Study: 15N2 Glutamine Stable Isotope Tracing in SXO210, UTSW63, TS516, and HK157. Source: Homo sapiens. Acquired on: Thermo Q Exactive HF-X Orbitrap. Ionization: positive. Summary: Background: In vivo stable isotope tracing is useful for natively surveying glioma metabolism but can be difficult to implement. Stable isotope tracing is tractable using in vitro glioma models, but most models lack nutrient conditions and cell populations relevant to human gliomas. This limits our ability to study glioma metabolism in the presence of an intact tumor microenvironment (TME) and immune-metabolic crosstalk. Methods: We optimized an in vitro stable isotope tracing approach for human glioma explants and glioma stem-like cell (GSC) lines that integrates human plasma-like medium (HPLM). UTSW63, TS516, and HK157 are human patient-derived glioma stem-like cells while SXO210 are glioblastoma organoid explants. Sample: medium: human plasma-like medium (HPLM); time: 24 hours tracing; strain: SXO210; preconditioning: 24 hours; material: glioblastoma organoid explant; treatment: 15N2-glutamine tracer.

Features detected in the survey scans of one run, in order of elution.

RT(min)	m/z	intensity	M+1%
6.05	528.408	3.8e4	-
6.05	482.404	3.8e4	-
6.07	104.107	1.3e6	-
6.07	124.087	9.5e5	-
6.07	158.154	9.4e5	7
6.07	165.050	7.0e5	-
6.07	101.107	1.6e5	-
6.07	163.969	7.8e4	-
6.07	247.003	4.6e4	-
6.07	283.045	3.7e4	-
6.09	128.953	1.1e6	-
6.09	95.060	9.7e5	-
6.09	112.050	9.0e5	-
6.09	144.982	8.3e5	-
6.09	79.990	3.9e5	-
6.09	113.047	3.7e5	-
6.09	244.092	2.9e5	-
6.09	266.074	1.5e5	-
6.09	245.089	1.4e5	-
6.11	160.901	6.5e5	-
6.11	104.992	4.4e5	-
6.11	96.044	1.0e5	-
6.11	97.039	9.2e4	-
6.11	267.071	8.7e4	-
6.11	282.048	7.5e4	-
6.11	440.310	5.6e4	-
6.11	185.091	5.6e4	-
6.11	199.107	4.1e4	-
6.11	236.944	3.9e4	-
6.13	206.139	8.6e4	-
6.13	212.090	5.5e4	-
6.15	86.071	7.7e4	-
6.15	163.003	6.2e4	-
6.15	132.080	4.1e4	-
6.17	249.060	8.9e4	-
6.17	146.060	8.7e4	-
6.17	144.080	8.1e4	-
6.17	265.034	7.0e4	-
6.17	159.091	5.7e4	-
6.18	215.102	4.4e4	-
6.18	139.050	3.8e4	-
6.20	189.073	2.0e5	-
6.20	166.107	7.3e4	-
6.20	138.066	4.2e4	-
6.22	133.031	3.7e5	-
6.22	212.100	8.3e4	-
6.22	316.079	7.3e4	-
6.22	156.113	6.6e4	-
6.22	91.095	6.2e4	-
6.22	292.991	5.5e4	-
6.22	761.586	4.4e4	-
6.24	135.002	1.7e5	-
6.24	104.053	9.8e4	-
6.24	212.099	7.6e4	-
6.24	151.055	7.5e4	-
6.24	150.976	5.6e4	-
6.26	118.083	8.0e4	-
6.26	166.054	5.6e4	-
6.26	252.015	4.5e4	-
6.28	112.087	8.2e5	-
6.28	166.072	6.1e4	-
6.28	125.090	4.9e4	-
6.28	126.066	4.4e4	-
6.28	240.065	4.3e4	-
6.28	210.133	4.3e4	-
6.28	167.964	4.0e4	-
6.30	194.117	1.4e6	-
6.30	206.991	9.6e5	-
6.30	160.901	6.1e5	-
6.30	79.990	4.5e5	-
6.30	146.980	3.7e5	-
6.30	125.071	3.2e5	-
6.30	186.123	2.7e5	-
6.30	178.143	2.1e5	-
6.30	130.105	1.1e5	-
6.30	114.055	1.0e5	-
6.30	73.076	7.4e4	-
6.30	85.076	6.7e4	-
6.30	154.044	3.8e4	-
6.30	218.174	3.8e4	-
6.32	140.002	1.1e6	3
6.32	112.099	1.1e5	-
6.32	330.059	7.0e4	-
6.32	282.839	3.7e4	-
6.34	128.953	1.3e6	-
6.34	250.891	9.9e4	-
6.34	302.973	6.2e4	-
6.34	296.102	4.1e4	-
6.36	342.908	3.9e4	-
6.38	71.060	8.0e4	-
6.38	234.132	7.4e4	-
6.38	136.096	6.9e4	-
6.38	304.299	5.1e4	-
6.38	379.992	3.8e4	-
6.40	144.927	1.6e6	-
6.40	260.905	1.0e5	-
6.40	197.004	6.1e4	-
6.40	212.978	5.2e4	-
6.40	306.857	4.9e4	-
6.40	180.983	4.4e4	-
6.42	181.033	1.1e5	-
6.42	212.101	8.3e4	-
6.42	150.116	7.0e4	-
6.42	234.959	4.6e4	-
6.42	176.128	4.6e4	-
6.42	122.547	4.4e4	-
6.42	384.918	4.2e4	-
6.43	144.982	1.3e6	-
6.43	224.127	9.4e4	-
6.43	318.947	8.7e4	-
6.43	181.034	7.0e4	-
6.43	344.983	6.4e4	-
6.43	290.883	4.5e4	-
6.43	375.097	4.2e4	-
6.43	131.118	3.9e4	-
6.43	160.042	3.8e4	-
6.45	200.893	9.4e4	-
6.45	176.875	9.0e4	-
6.45	309.125	9.0e4	-
6.45	302.915	5.1e4	-
6.45	146.018	4.0e4	-
6.47	353.115	5.0e5	18
6.47	272.159	5.6e4	-
6.47	99.091	4.8e4	-
6.47	360.957	4.8e4	-
6.47	247.003	4.5e4	-
6.47	332.044	4.3e4	-
6.49	140.002	1.3e6	-
6.49	126.102	5.1e5	6
6.49	181.023	8.6e4	-
6.49	147.076	7.5e4	-
6.49	96.063	5.5e4	-
6.49	372.185	5.0e4	-
6.51	112.978	8.6e4	-
6.51	195.120	7.8e4	-
6.51	372.103	5.6e4	-
6.51	234.917	5.2e4	-
6.51	212.037	4.0e4	-
6.51	151.096	3.7e4	-
6.53	271.143	1.7e5	-
6.53	157.097	1.1e5	-
6.53	335.105	7.8e4	-
6.53	89.079	7.5e4	-
6.53	115.742	5.5e4	-
6.53	320.038	4.0e4	-
6.53	387.149	3.7e4	-
6.55	78.956	4.2e5	-
6.55	117.067	2.3e5	-
6.55	463.148	1.9e5	-
6.55	160.034	1.8e5	-
6.55	327.157	1.2e5	-
6.55	136.940	8.3e4	-
6.55	152.056	8.3e4	-
6.55	175.089	8.2e4	-
6.55	214.038	8.0e4	-
6.55	228.232	7.6e4	-
6.55	212.088	7.3e4	-
6.55	110.071	6.6e4	-
6.55	285.095	6.4e4	-
6.55	176.008	6.4e4	-
6.55	181.073	5.2e4	-
6.55	172.133	4.9e4	-
6.55	246.997	4.8e4	-
6.55	182.025	4.2e4	-
6.57	219.018	1.6e5	-
6.57	427.910	1.3e5	-
6.57	255.064	1.2e5	-
6.57	322.076	9.2e4	-
6.57	282.119	8.8e4	-
6.57	131.081	8.7e4	-
6.57	119.083	8.4e4	-
6.57	87.055	8.2e4	-
6.57	162.050	7.2e4	-
6.57	223.005	4.6e4	-
6.57	216.000	4.5e4	-
6.57	221.016	4.5e4	-
6.57	200.027	4.3e4	-
6.57	279.061	4.2e4	-
6.59	116.048	4.0e5	-
6.59	116.074	1.9e5	-
6.59	139.018	1.3e5	-
6.59	116.061	1.2e5	-
6.59	297.081	1.0e5	-
6.59	118.062	9.9e4	-
6.59	95.085	7.8e4	-
6.59	146.925	6.2e4	-
6.59	153.053	6.2e4	-
6.59	318.022	5.4e4	-
6.59	180.984	5.0e4	-
6.59	199.998	4.8e4	-
6.61	118.089	1.5e5	-
6.61	252.170	1.1e5	-
6.61	167.964	6.5e4	-
6.61	187.107	5.6e4	-
6.61	166.054	5.4e4	-
6.63	235.912	9.4e4	-
6.63	165.965	6.4e4	-
6.63	296.102	3.8e4	-
6.65	104.107	7.4e5	-
6.65	116.068	2.8e5	-
6.65	166.107	1.6e5	-
6.65	152.047	1.3e5	-
6.65	207.123	9.2e4	-
6.65	185.092	4.4e4	-
6.65	206.066	3.9e4	-
6.67	230.185	5.0e5	-
6.67	199.001	3.5e5	-
6.67	270.147	2.2e5	-
6.67	241.154	2.2e5	-
6.67	315.016	1.6e5	-
6.67	148.096	1.2e5	-
6.67	118.083	1.1e5	-
6.67	87.044	1.1e5	-
6.67	225.246	9.5e4	-
6.67	115.086	9.2e4	-
6.67	195.122	8.1e4	-
6.67	140.118	7.8e4	-
6.67	373.097	7.7e4	-
6.67	223.058	7.3e4	-
6.69	239.100	4.6e5	-
6.69	101.071	2.1e5	-
6.69	102.055	1.1e5	-
6.69	239.136	1.1e5	-
6.69	239.121	8.7e4	-
6.69	168.069	6.9e4	-
6.69	120.065	6.7e4	-
6.69	405.007	6.5e4	-
6.69	198.087	6.3e4	-
6.70	203.138	1.3e6	9
6.70	164.091	1.0e6	-
6.70	299.043	8.5e5	-
6.70	354.168	6.4e5	17
6.70	106.086	5.0e5	-
6.70	521.167	2.4e5	-
6.70	109.076	1.4e5	-
6.70	100.075	1.3e5	-
6.70	128.070	1.1e5	-
6.70	265.102	8.5e4	-
6.70	421.172	7.3e4	-
6.70	213.094	6.6e4	-
6.70	130.050	5.4e4	-
6.72	499.184	1.2e6	20
6.72	283.069	1.0e6	-
6.72	104.070	8.4e5	-
6.72	450.192	6.3e5	19
6.72	360.178	4.3e5	-
6.72	125.071	3.7e5	-
6.72	318.078	3.6e5	-
6.72	298.153	3.4e5	-
6.72	515.159	3.0e5	-
6.72	737.283	2.6e5	-
6.72	359.055	2.1e5	-
6.72	248.058	1.6e5	-
6.72	559.123	1.4e5	-
6.72	710.272	1.4e5	-
6.72	213.159	1.0e5	-
6.72	339.035	1.0e5	-
6.72	301.040	9.9e4	-
6.72	209.041	7.5e4	-
6.72	453.238	7.4e4	-
6.72	143.081	6.9e4	-
6.72	333.168	6.5e4	-
6.72	370.294	6.0e4	-
6.72	167.081	5.3e4	-
6.72	109.101	4.6e4	-
6.74	472.174	3.4e5	-
6.74	302.113	2.9e5	-
6.74	164.128	2.0e5	-
6.74	543.148	1.6e5	-
6.74	123.084	1.2e5	-
6.74	365.072	1.2e5	-
6.74	89.071	1.1e5	-
6.74	321.025	1.1e5	-
6.74	212.037	1.0e5	-
6.74	381.037	1.0e5	-
6.74	207.992	9.9e4	-
6.74	126.055	9.4e4	-
6.74	494.155	8.9e4	-
6.74	141.065	7.7e4	-
6.74	225.042	6.1e4	-
6.74	98.060	5.5e4	-
6.74	336.192	4.8e4	-
6.76	95.060	1.5e6	-
6.76	228.195	1.5e5	-
6.76	346.330	1.4e5	-
6.76	323.061	1.3e5	-
6.76	136.061	1.0e5	-
6.76	130.086	8.9e4	-
6.76	336.999	6.4e4	-
6.78	171.112	1.1e6	-
6.78	97.076	4.7e5	-
6.78	178.107	3.1e5	-
6.78	233.914	1.6e5	-
6.78	124.039	6.1e4	-
6.80	183.061	1.2e5	-
6.80	458.346	1.1e5	-
6.82	165.050	1.1e6	-
6.82	222.054	7.9e5	-
6.82	200.996	1.5e5	-
6.82	328.160	1.4e5	-
6.84	144.927	1.0e6	-
6.84	104.992	5.4e5	-
6.84	199.038	4.3e5	-
6.84	120.102	3.8e5	-
6.84	278.954	3.1e5	-
6.84	167.048	2.2e5	-
6.86	162.102	1.5e6	-
6.86	162.101	1.2e6	-
6.86	222.004	6.4e5	-
6.86	223.063	2.9e5	-
6.88	161.570	1.2e6	-
6.88	162.657	1.0e6	-
6.88	208.990	6.2e5	-
6.88	81.045	2.2e5	-
6.88	75.100	2.2e5	-
6.88	77.814	2.0e5	-
6.90	225.250	1.1e6	-
6.90	160.901	8.8e5	-
6.90	85.028	7.0e5	-
6.90	154.004	5.8e5	-
6.90	200.068	3.3e5	-
6.90	77.859	2.4e5	-
6.90	77.802	1.6e5	-
6.92	184.094	8.3e5	-
6.92	262.980	4.4e5	-
6.92	446.118	4.4e5	-
6.92	130.108	2.6e5	-
6.92	199.180	2.4e5	-
6.92	161.829	2.2e5	-
6.93	163.109	1.4e6	-
6.93	91.054	5.4e5	-
6.93	105.112	5.4e5	-
6.93	463.145	4.2e5	-
6.95	104.098	7.8e5	-
6.95	225.247	4.8e5	-
6.95	77.871	1.6e5	-
6.97	165.054	6.1e5	-
6.97	162.094	5.4e5	-
6.97	300.470	2.7e5	-
6.97	248.058	2.2e5	-
6.99	139.050	9.6e5	-
6.99	136.075	4.9e5	-
6.99	123.044	3.2e5	-
6.99	313.142	2.9e5	-
6.99	104.387	2.2e5	-
7.01	402.178	4.5e5	-
7.03	94.929	1.9e5	-
7.05	103.828	3.2e5	-
7.05	147.117	2.7e5	-
7.05	105.130	1.4e5	-
7.07	148.113	1.2e6	-
7.07	103.815	1.3e5	-
7.09	104.387	2.6e5	-
7.09	369.121	1.7e5	-
7.11	105.104	7.0e5	-
7.11	74.097	1.3e5	-
7.11	213.159	1.0e5	-
7.13	84.044	1.7e5	-
7.14	372.100	1.1e5	-
7.16	311.133	1.2e5	-
7.18	230.139	3.0e5	-
7.18	101.071	1.4e5	-
7.18	206.066	7.9e4	-
7.18	182.084	7.7e4	-
7.18	145.985	7.5e4	-
7.20	104.114	8.0e5	-
7.20	81.045	1.7e5	-
7.20	198.973	1.1e5	-
7.20	213.122	8.6e4	-
7.20	164.128	8.1e4	-
7.22	105.042	1.9e5	-
7.22	96.044	9.4e4	-
7.22	157.133	5.3e4	-
7.24	104.992	1.7e5	-
7.24	122.056	1.6e5	-
7.24	89.071	1.6e5	-
7.24	262.200	1.6e5	-
7.24	233.914	1.5e5	-
7.24	208.169	9.9e4	-
7.24	260.906	8.1e4	-
7.24	448.116	7.2e4	-
7.24	92.070	5.5e4	-
7.26	126.102	4.0e5	-
7.26	333.168	9.0e4	-
7.26	210.997	8.6e4	-
7.26	383.216	7.9e4	-
7.26	110.071	7.2e4	-
7.26	284.133	5.8e4	-
7.26	250.891	4.2e4	-
7.28	388.225	1.5e5	-
7.28	97.039	1.4e5	-
7.28	225.042	7.2e4	-
7.28	202.179	7.0e4	-
7.28	270.147	6.7e4	-
7.28	194.153	6.0e4	-
7.28	224.112	5.8e4	-
7.28	245.112	5.4e4	-
7.28	190.107	4.7e4	-
7.28	200.023	4.7e4	-
7.28	72.081	4.3e4	-
